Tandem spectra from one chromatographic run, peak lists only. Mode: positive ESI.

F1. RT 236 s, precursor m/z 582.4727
413.266[100]
582.464[33]
512.397[12]
301.139[8]
391.285[8]
495.373[7]
537.376[7]
477.362[6]
467.385[6]
512.353[6]
421.372[5]
431.361[5]
449.363[5]
88.112[5]
363.323[4]
394.362[4]
379.357[4]
396.391[4]
335.328[3]
327.204[2]
512.420[2]

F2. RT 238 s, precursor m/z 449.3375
59.062[100]
449.338[62]
429.237[16]

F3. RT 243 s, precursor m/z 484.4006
484.396[100]
461.320[60]
417.336[12]
313.329[9]
467.323[6]
467.376[3]
341.236[2]
377.382[1]

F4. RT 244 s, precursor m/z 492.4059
102.128[100]
484.397[96]
492.402[31]
475.294[23]
419.239[14]
307.106[14]
461.319[12]
363.172[11]
461.336[8]
467.317[7]
461.355[7]
484.309[5]
484.347[5]
417.327[3]
313.329[3]
484.331[2]
417.346[2]
149.020[2]

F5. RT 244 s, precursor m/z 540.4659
526.443[100]
526.376[33]
102.129[27]
492.410[14]
484.418[14]
327.198[9]
184.070[9]
363.169[6]
526.297[5]
484.341[5]
526.338[4]
214.170[3]
509.388[3]
475.292[3]

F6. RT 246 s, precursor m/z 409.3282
149.023[100]
150.026[48]
392.288[47]
409.328[29]
167.033[18]
280.163[8]
168.038[6]
279.160[4]
71.087[4]
57.071[3]
262.152[3]

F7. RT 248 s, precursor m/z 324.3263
324.325[100]
279.093[100]
219.059[60]
149.024[43]
201.046[19]
177.043[18]
213.031[18]
195.053[9]
195.014[8]
177.006[8]
219.082[7]
209.031[7]
127.120[5]
237.100[5]
223.102[5]
87.054[4]
195.021[4]
173.049[4]
171.037[4]

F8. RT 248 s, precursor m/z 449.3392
413.266[100]
59.062[33]
449.337[12]
391.286[5]
301.143[4]
149.025[2]

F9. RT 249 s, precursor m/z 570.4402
413.264[100]
478.387[99]
570.436[61]
177.091[46]
478.358[23]
449.334[18]
133.065[8]
371.201[8]
478.001[7]
301.153[5]
471.304[3]
449.304[3]
101.060[3]

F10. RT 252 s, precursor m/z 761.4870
761.482[100]
219.174[95]
744.461[9]
179.107[5]
462.395[4]
444.381[4]
688.390[3]
184.073[3]
445.368[3]
203.142[3]
701.406[2]
436.340[2]
632.324[2]
427.357[2]

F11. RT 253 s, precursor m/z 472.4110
350.344[100]
59.062[28]
370.271[20]
413.261[15]
388.286[14]
414.273[12]
455.324[7]
102.127[7]
333.299[6]
414.290[5]
387.280[5]
350.184[5]
302.145[3]
430.300[3]
173.096[3]
350.065[2]

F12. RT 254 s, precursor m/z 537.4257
524.371[100]
537.420[19]
479.374[16]
184.072[15]
506.361[12]
59.063[8]
419.352[5]
153.050[3]
522.678[2]

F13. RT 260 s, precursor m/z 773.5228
773.521[100]
606.450[84]
588.443[10]
184.074[7]
334.239[2]

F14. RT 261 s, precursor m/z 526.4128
526.409[100]
177.090[86]
327.181[28]
133.066[14]
336.152[10]
336.327[9]
319.305[9]
466.290[7]
509.382[6]
336.261[6]
185.076[6]
336.210[4]
186.073[4]
184.078[4]
463.364[3]
224.202[3]
385.296[3]
276.041[2]
89.062[2]
133.084[2]
136.085[2]
380.018[2]

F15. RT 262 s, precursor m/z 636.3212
619.293[100]
602.414[72]
543.341[36]
589.285[15]
636.321[8]
563.231[4]

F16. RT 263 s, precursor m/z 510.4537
510.453[100]
350.342[64]
326.339[25]
467.362[5]
492.341[4]
388.289[2]
85.032[2]
508.859[2]
350.377[2]
326.362[2]
182.076[1]
59.070[1]

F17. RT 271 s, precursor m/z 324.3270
324.324[100]
321.313[46]
321.226[16]
279.090[10]
86.097[5]
279.163[5]
115.075[5]
321.347[3]
135.116[3]
205.102[3]
127.089[2]
59.049[1]

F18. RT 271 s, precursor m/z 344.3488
344.349[100]
340.349[35]
338.341[29]
327.077[10]
321.313[6]
323.321[5]
303.305[4]
305.314[3]
152.059[2]
304.311[2]
296.331[2]
323.342[1]
337.274[1]

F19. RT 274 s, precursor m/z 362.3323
338.342[100]
362.329[30]
321.316[17]
303.305[12]
135.117[2]

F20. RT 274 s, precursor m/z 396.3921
59.062[100]
338.342[35]
362.329[27]
396.395[19]
321.316[4]
303.304[3]

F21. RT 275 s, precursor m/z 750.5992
413.265[100]
673.526[22]
750.599[14]
184.073[7]

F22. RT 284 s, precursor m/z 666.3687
666.368[100]
621.311[91]
643.292[17]
509.185[9]
565.248[6]
453.122[2]
433.153[2]

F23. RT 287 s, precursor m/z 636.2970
594.448[100]
621.309[22]
576.436[11]
509.188[6]
619.298[5]
565.249[5]
592.534[4]
619.483[4]
184.073[3]
601.468[3]

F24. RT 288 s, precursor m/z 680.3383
659.266[100]
621.310[96]
59.062[48]
509.185[19]
565.249[18]
622.313[8]
60.083[5]
646.304[5]
389.270[5]
335.178[5]
279.117[4]
371.256[4]
353.250[4]
60.065[3]
453.122[3]
271.207[3]

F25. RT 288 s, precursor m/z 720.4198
680.368[100]
720.414[43]
621.309[21]
509.186[6]
659.268[5]
100.112[5]
565.246[4]
622.317[2]
679.371[2]

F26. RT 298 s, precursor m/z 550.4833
512.399[100]
550.481[100]
435.347[94]
407.353[60]
88.113[59]
375.323[37]
495.365[34]
417.337[31]
391.355[28]
449.364[23]
383.365[22]
512.337[15]
379.357[14]
419.354[13]
327.199[12]
389.341[11]
335.330[10]
478.402[9]
508.267[6]
373.317[6]
373.342[6]
381.335[5]
399.322[5]
409.332[5]
209.114[5]
421.361[5]
495.466[4]
490.243[4]

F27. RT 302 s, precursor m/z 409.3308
149.023[100]
391.283[18]
167.034[11]
392.288[10]
150.026[10]
279.160[7]
409.330[3]
191.070[3]
280.161[2]

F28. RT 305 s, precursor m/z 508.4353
413.266[100]
508.436[72]
463.379[62]
445.364[41]
354.372[26]
403.352[19]
177.090[10]
419.320[6]
403.372[6]
417.369[4]
389.300[4]
167.076[4]
149.021[4]
284.294[3]
151.076[3]
419.303[2]
385.349[2]

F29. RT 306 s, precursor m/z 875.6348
858.578[100]
413.267[51]
875.639[18]
608.460[5]
485.364[5]

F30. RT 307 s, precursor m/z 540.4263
540.429[100]
512.392[84]
435.347[81]
495.374[74]
446.371[59]
512.339[39]
407.366[32]
446.395[29]
375.333[27]
421.370[25]
391.352[24]
373.351[20]
492.410[19]
477.356[19]
417.334[18]
409.323[18]
512.481[16]
425.341[14]
389.342[14]
335.332[13]
307.112[12]
291.203[12]
141.057[11]
428.387[11]
375.306[10]
361.270[10]
133.083[9]
391.366[7]

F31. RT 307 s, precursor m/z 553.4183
540.425[100]
446.378[46]
407.356[31]
59.062[29]
435.344[24]
553.421[22]
512.396[17]
540.396[16]
327.206[15]
512.439[11]
379.356[9]
505.392[8]
421.367[7]
435.361[5]
428.415[5]
391.361[5]
379.386[5]
449.355[4]
512.419[3]
512.466[3]
389.346[2]

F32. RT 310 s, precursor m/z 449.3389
59.062[100]
383.331[75]
449.337[71]

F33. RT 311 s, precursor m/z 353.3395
127.085[100]
69.073[76]
59.061[35]
353.336[28]

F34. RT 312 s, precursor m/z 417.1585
417.158[100]
353.358[91]
353.182[9]
353.218[6]
229.003[5]
57.073[4]
353.259[3]
353.325[3]

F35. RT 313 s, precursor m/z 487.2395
417.158[100]
458.420[88]
487.241[38]
461.398[22]
361.094[14]
147.021[12]
429.370[10]
165.030[10]
147.118[9]
325.313[8]
210.988[5]
461.412[5]
419.349[4]
305.034[4]
461.286[4]
229.001[3]
427.363[3]
461.266[3]
303.230[2]
161.135[2]
241.059[2]
411.357[2]

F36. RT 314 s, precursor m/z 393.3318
150.026[100]
149.023[95]
393.333[70]
151.027[55]
169.037[16]
281.161[15]
167.031[14]
227.184[14]
168.038[13]
71.086[11]
290.944[8]
121.027[7]
222.910[7]
57.071[3]
72.090[3]
222.802[2]

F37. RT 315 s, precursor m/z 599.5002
599.504[100]
478.387[18]
313.273[13]
133.103[2]
269.222[2]
239.237[1]
393.299[1]
203.173[1]
539.349[1]
131.086[1]
117.069[1]
419.360[1]
419.323[1]
57.071[1]
121.104[1]
367.287[1]
343.269[1]
209.079[1]
558.359[1]
311.250[1]
185.130[1]
495.277[1]
478.059[1]
478.198[1]
119.085[1]
393.319[1]
393.336[1]

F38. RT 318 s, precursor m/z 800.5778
800.576[100]
184.072[36]
727.535[35]
723.539[35]
664.465[19]
540.473[15]
668.461[11]
544.468[7]
782.567[2]
391.284[2]
617.451[2]
741.459[2]
681.437[2]
393.287[2]
219.173[1]
392.290[1]
124.999[1]
783.533[1]
444.216[1]
797.976[1]

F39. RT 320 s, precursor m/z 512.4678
512.467[100]
413.265[72]
327.202[5]
453.398[4]
301.139[3]
85.028[3]
352.351[2]

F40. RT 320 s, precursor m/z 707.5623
707.568[100]
512.467[26]
648.495[26]
524.498[15]
413.264[5]
453.387[3]
512.344[3]
512.415[3]
184.071[2]
327.201[2]
518.490[1]
185.076[1]
494.495[1]
500.486[1]

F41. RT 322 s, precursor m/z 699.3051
657.161[100]
654.446[97]
119.084[56]
595.177[40]
682.402[34]
120.089[27]
519.358[26]
653.427[25]
682.375[23]
184.068[19]
697.335[17]
654.484[15]
429.358[14]
133.063[13]
654.417[12]
515.461[11]
386.288[10]
640.487[8]
613.178[8]
199.110[7]
520.386[7]
59.066[6]
163.017[4]
627.175[4]
499.157[4]
360.324[3]

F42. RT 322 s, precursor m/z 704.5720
704.567[100]
184.072[28]
185.076[11]
186.077[9]
699.503[5]
187.080[1]
654.445[1]
686.556[1]
125.000[1]
699.571[1]
701.552[1]

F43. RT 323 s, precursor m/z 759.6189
701.560[100]
704.568[68]
184.072[49]
618.460[9]
185.077[5]
703.565[4]
186.076[3]
707.556[2]

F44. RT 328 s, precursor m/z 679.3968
679.397[100]
340.356[20]
366.373[19]
59.063[17]
621.339[8]
505.401[8]
349.353[5]
184.073[5]
505.444[4]
505.308[3]
185.077[2]
621.356[2]
415.183[2]
186.077[1]
677.239[1]
505.369[1]
445.364[1]
310.306[1]
422.186[1]

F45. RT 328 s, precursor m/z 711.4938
701.559[100]
184.074[40]
652.467[22]
528.476[14]
59.062[5]

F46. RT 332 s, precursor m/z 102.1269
60.048[100]
102.130[66]
60.084[31]

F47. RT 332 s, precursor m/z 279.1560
149.024[100]
98.976[58]
219.055[44]
195.017[38]
195.054[37]
177.044[34]
134.998[33]
177.005[33]
116.989[32]
158.995[25]
201.045[18]
121.029[16]
177.054[16]
237.064[11]
237.025[9]
233.071[9]
205.082[8]
159.034[7]
128.061[7]
237.101[6]
219.093[6]
201.053[6]
154.082[5]
51.026[3]
133.019[2]

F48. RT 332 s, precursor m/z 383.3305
383.332[100]
279.095[45]
366.374[36]
219.056[18]
149.023[16]
195.019[12]
195.063[11]
135.119[10]
177.039[8]
349.348[7]
195.056[6]
237.065[5]
55.065[5]
157.102[5]
201.045[4]
163.159[4]
195.182[3]
149.136[3]
197.132[3]
331.330[2]
173.050[2]
240.232[2]
237.099[2]
125.098[1]
95.087[1]
81.071[1]
71.087[1]

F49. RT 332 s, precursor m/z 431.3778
149.024[100]
431.380[27]
391.287[20]
167.035[8]
279.158[7]
166.094[3]
121.028[3]
165.092[3]
167.069[2]

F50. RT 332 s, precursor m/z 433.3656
431.380[100]
433.367[50]
149.025[27]
391.289[26]
307.293[18]
127.075[14]
167.033[12]
279.158[12]
166.099[11]
167.096[11]
165.091[10]
149.129[8]
209.083[6]
289.298[6]
167.069[5]
83.083[5]
71.088[5]
205.123[5]
135.118[4]
151.078[4]
177.163[4]
163.110[3]
275.219[3]
166.814[3]
69.071[3]
221.118[2]

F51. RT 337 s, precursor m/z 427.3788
203.124[100]
215.068[82]
149.026[77]
315.254[75]
71.089[35]
55.055[31]
119.085[31]
139.107[17]

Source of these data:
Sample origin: Mus musculus
Preparation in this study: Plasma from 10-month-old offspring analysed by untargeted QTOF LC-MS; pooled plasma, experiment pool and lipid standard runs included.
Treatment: maternal control diet plus BPA
Time: 10 months
Material: plasma
Dataset: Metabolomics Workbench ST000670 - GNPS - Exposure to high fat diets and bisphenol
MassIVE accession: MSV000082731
